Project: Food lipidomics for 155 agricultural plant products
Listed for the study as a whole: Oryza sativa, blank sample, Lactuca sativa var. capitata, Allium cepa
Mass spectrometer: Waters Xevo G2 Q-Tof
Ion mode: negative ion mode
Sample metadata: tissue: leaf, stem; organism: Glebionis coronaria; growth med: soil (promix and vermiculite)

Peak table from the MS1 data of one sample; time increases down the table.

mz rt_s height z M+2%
136.051 659 1.6e2 - -
127.050 659 1.6e2 - -
995.546 659 1.7e2 - -
142.883 660 3.8e2 - -
670.459 660 2.9e2 - -
100.933 660 5.0e2 - -
697.485 660 2.9e2 - -
158.976 660 2.8e2 - -
322.712 661 3.1e2 - -
691.444 661 2.9e2 - -
938.550 661 1.6e2 - -
197.809 661 3.4e2 - -
322.717 661 3.3e2 - -
195.811 661 3.2e2 - -
144.882 661 4.4e2 - -
106.041 661 1.9e2 - -
123.055 662 4.9e2 - -
673.474 662 3.7e2 - -
219.844 662 1.6e2 - -
735.457 662 1.4e2 - -
158.973 662 3.8e2 - -
672.462 662 3.6e2 - -
669.450 663 4.6e2 - -
937.539 663 2.0e2 - -
226.894 663 3.9e2 - -
781.450 663 2.0e2 - -
696.469 663 4.3e2 - -
753.423 663 2.3e2 - -
134.038 663 1.8e2 - -
199.808 663 1.4e2 - -
197.804 664 2.5e2 - -
160.840 664 2.7e2 - -
158.974 664 3.2e2 - -
124.050 664 1.6e2 - -
106.042 664 2.7e2 - -
937.523 665 3.6e2 - -
324.717 665 1.7e2 - -
758.470 665 1.9e2 - -
756.437 665 1.5e2 - -
729.417 665 2.4e2 - -
197.809 666 4.4e2 - -
697.489 666 2.6e2 - -
698.496 666 2.0e2 - -
320.723 666 2.3e2 - -
137.034 666 2.0e2 - -
694.448 666 1.9e2 - -
144.882 667 3.0e2 - -
195.810 667 2.2e2 - -
127.049 667 1.9e2 - -
693.454 667 5.7e2 - -
136.051 667 2.2e2 - -
672.465 668 6.4e2 1 -
318.714 668 1.4e2 - -
696.468 668 4.4e2 - -
123.056 668 2.6e2 - -
769.431 668 1.5e2 - -
322.718 668 3.4e2 - -
938.544 668 1.7e2 - -
146.963 668 1.6e2 - -
158.977 668 3.4e2 - -
148.049 668 1.9e2 - -
951.507 668 1.7e2 1 -
124.051 668 1.5e2 - -
756.450 669 3.0e2 - -
142.883 669 2.1e2 - -
195.807 669 1.8e2 - -
734.461 669 2.0e2 - -
324.717 669 1.6e2 - -
694.442 669 3.2e2 - -
127.051 669 3.0e2 - -
698.468 669 1.4e2 - -
320.715 670 4.8e2 - -
130.037 670 1.8e2 - -
134.034 670 2.4e2 - -
195.809 670 1.4e2 - -
124.053 671 2.2e2 - -
221.844 671 1.4e2 - -
670.444 671 2.3e2 - -
697.475 671 3.0e2 - -
142.878 671 2.5e2 - -
182.837 671 3.2e2 - -
693.444 672 6.2e2 - -
672.472 672 4.6e2 - -
197.811 672 2.3e2 - -
138.017 672 2.0e2 - -
134.038 672 2.1e2 - -
144.879 672 4.2e2 - -
110.033 672 1.6e2 - -
322.711 672 3.1e2 - -
669.458 673 2.6e2 1 -
158.973 673 4.7e2 - -
673.481 673 2.4e2 - -
939.529 674 2.1e2 - -
780.444 674 1.7e2 - -
320.721 674 3.2e2 - -
698.491 674 2.0e2 - -
100.932 674 4.5e2 - -
137.008 674 2.4e2 - -
146.965 674 1.8e2 - -
691.425 674 1.8e2 - -
